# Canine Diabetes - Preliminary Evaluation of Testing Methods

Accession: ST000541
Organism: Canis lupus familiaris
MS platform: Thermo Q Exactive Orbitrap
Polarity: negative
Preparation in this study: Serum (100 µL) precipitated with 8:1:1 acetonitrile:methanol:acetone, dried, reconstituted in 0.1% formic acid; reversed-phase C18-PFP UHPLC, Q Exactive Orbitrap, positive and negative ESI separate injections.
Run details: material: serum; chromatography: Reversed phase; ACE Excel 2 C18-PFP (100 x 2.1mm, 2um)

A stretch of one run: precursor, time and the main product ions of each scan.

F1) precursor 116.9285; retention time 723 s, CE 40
<mz>116.929 99.926</mz>
<height>100 40</height>

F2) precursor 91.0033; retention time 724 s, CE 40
<mz>65.014 52.923 67.045</mz>
<height>100 78 67</height>

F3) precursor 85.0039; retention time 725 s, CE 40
<mz>85.004 57.993 80.197 55.267 66.320 73.626</mz>
<height>100 6 2 2 2 1</height>

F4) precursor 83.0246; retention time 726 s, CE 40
<mz>83.025 68.001 66.959</mz>
<height>100 1 1</height>

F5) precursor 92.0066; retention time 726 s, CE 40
<mz>65.014</mz>
<height>100</height>

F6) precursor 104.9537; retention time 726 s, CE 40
<mz>92.084 84.224</mz>
<height>100 47</height>

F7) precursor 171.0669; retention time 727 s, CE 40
<mz>126.881 76.957 92.083 112.985 102.957 68.995 79.891 144.839 61.988 99.059</mz>
<height>100 13 12 12 12 11 10 9 9 9</height>

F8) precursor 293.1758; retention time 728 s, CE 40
<mz>221.155 220.148 236.106 205.123 192.115 177.092 71.013 293.176</mz>
<height>100 60 41 12 9 7 5 4</height>

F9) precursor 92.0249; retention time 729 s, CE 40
<mz>65.014 92.025</mz>
<height>100 51</height>

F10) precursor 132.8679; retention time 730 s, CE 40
<mz>132.868 96.970 92.086 94.012</mz>
<height>100 1 1 1</height>

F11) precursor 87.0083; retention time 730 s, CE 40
<mz>87.008 59.013 56.143</mz>
<height>100 10 9</height>

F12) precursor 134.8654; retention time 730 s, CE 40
<mz>134.866 111.879 62.925</mz>
<height>100 1 1</height>

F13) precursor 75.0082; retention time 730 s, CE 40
<mz>75.008 74.758</mz>
<height>100 4</height>

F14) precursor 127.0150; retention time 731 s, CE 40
<mz>92.085 82.946</mz>
<height>100 89</height>

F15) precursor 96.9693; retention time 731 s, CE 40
<mz>78.959 96.969</mz>
<height>100 17</height>

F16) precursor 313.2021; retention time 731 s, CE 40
<mz>92.085 269.212 67.066 150.025 96.893 92.923</mz>
<height>100 67 47 43 42 41</height>

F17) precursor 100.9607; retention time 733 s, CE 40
<mz>100.961 100.933 99.926 100.004 100.905 101.025</mz>
<height>100 16 14 7 2 1</height>

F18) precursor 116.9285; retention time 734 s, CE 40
<mz>116.929 99.926 92.083</mz>
<height>100 36 3</height>

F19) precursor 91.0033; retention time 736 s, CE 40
<mz>65.014 68.422 61.677</mz>
<height>100 49 48</height>

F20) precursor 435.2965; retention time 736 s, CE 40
<mz>92.084 52.104 103.683 273.425</mz>
<height>100 14 14 14</height>

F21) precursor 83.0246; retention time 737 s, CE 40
<mz>83.025 68.001 66.959</mz>
<height>100 2 1</height>

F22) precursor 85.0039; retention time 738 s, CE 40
<mz>85.004 57.993 58.625 60.375</mz>
<height>100 3 2 2</height>

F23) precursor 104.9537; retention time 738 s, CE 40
<mz>92.083 76.958 102.767 73.309 78.779</mz>
<height>100 62 53 50 48</height>

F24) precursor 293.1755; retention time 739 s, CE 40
<mz>221.155 220.148 236.105 293.177 249.186 192.116 92.083 55.043 205.124 99.889</mz>
<height>100 77 66 56 48 48 26 14 14 14</height>

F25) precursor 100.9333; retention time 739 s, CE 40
<mz>100.933 52.931</mz>
<height>100 3</height>

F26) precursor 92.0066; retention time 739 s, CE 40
<mz>65.014</mz>
<height>100</height>

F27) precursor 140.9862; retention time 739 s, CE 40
<mz>82.954 92.084 110.895 112.892 83.025</mz>
<height>100 41 34 30 27</height>

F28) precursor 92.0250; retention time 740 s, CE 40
<mz>65.014 92.025</mz>
<height>100 42</height>

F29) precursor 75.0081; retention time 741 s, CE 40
<mz>75.008 52.126 50.074 62.204 65.393</mz>
<height>100 5 4 4 4</height>

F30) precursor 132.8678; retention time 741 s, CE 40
<mz>132.868 68.794 73.986 71.072 80.495</mz>
<height>100 1 1 1 1</height>

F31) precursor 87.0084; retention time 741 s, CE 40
<mz>87.008 84.761 52.826 84.554 55.660 74.832</mz>
<height>100 9 9 8 8 7</height>

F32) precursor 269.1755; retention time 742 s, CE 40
<mz>92.084 225.186 178.065 109.994 113.925 92.049 83.092</mz>
<height>100 19 10 9 9 8 8</height>

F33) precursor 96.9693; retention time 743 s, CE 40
<mz>78.959 96.969</mz>
<height>100 17</height>

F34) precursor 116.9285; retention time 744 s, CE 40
<mz>116.929 99.926</mz>
<height>100 35</height>

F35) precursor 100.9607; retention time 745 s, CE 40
<mz>100.961 57.034 68.004</mz>
<height>100 1 1</height>

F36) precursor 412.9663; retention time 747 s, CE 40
<mz>92.085 118.993 74.001 51.973</mz>
<height>100 25 13 12</height>

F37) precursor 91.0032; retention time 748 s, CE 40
<mz>65.014 52.387 81.435 89.030 52.770 70.369</mz>
<height>100 65 64 61 58 57</height>

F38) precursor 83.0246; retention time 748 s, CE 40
<mz>83.025 66.959 68.001</mz>
<height>100 1 1</height>

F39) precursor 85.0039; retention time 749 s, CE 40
<mz>85.004 57.993</mz>
<height>100 4</height>

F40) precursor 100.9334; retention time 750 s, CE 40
<mz>100.933 92.081 92.086</mz>
<height>100 2 2</height>

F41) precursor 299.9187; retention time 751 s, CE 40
<mz>92.085 99.925 145.647 53.641 114.482 139.943</mz>
<height>100 59 58 51 50 48</height>

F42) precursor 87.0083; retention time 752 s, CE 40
<mz>87.008 58.271 72.042</mz>
<height>100 9 9</height>

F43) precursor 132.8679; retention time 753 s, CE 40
<mz>132.868 96.969 92.086 97.906</mz>
<height>100 2 2 1</height>

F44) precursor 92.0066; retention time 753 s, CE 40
<mz>65.014</mz>
<height>100</height>

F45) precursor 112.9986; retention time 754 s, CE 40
<mz>68.995</mz>
<height>100</height>

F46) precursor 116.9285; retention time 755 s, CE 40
<mz>116.929 99.926</mz>
<height>100 36</height>

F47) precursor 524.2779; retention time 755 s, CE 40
<mz>254.872 290.195 113.483 64.878 119.476 67.193 305.237 220.603 66.209</mz>
<height>100 97 92 91 87 85 84 81 79</height>

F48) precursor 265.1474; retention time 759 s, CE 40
<mz>96.960 265.148 219.845 92.082 102.910</mz>
<height>100 33 9 6 6</height>

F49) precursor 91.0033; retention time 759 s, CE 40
<mz>65.014 71.273 54.230 89.458</mz>
<height>100 45 39 38</height>

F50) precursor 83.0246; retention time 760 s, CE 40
<mz>83.025 66.959 68.001</mz>
<height>100 2 1</height>

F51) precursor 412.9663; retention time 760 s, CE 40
<mz>168.989 368.975 118.993 92.085 218.988 99.926 148.923 207.769 245.838 109.931 353.750 62.955 352.968</mz>
<height>100 48 19 11 11 10 10 9 9 9 8 8 8</height>

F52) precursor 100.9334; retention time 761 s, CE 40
<mz>100.933 83.931 92.082 92.087</mz>
<height>100 1 1 1</height>

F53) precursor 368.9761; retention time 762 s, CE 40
<mz>168.989 118.992 310.904 368.977 85.010 315.275</mz>
<height>100 21 19 19 18 16</height>

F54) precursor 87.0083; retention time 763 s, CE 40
<mz>87.008 85.475 70.558 56.541</mz>
<height>100 14 12 11</height>

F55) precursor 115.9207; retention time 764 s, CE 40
<mz>99.926 115.921 97.931 89.014 92.084</mz>
<height>100 13 7 6 6</height>

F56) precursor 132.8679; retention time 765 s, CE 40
<mz>132.868 91.030 78.907</mz>
<height>100 2 1</height>

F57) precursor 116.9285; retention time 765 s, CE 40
<mz>116.929 99.926</mz>
<height>100 37</height>

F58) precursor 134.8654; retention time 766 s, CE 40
<mz>134.866 99.926</mz>
<height>100 17</height>

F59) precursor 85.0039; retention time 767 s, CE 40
<mz>85.004 57.993 54.159 65.386</mz>
<height>100 4 2 2</height>

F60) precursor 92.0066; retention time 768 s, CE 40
<mz>65.014</mz>
<height>100</height>

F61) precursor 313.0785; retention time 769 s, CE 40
<mz>91.022 93.001 74.990 92.081 92.088</mz>
<height>100 34 33 10 5</height>

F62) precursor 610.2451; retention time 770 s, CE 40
<mz>116.929</mz>
<height>100</height>

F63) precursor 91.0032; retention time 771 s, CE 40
<mz>65.014 89.041 64.789</mz>
<height>100 81 69</height>
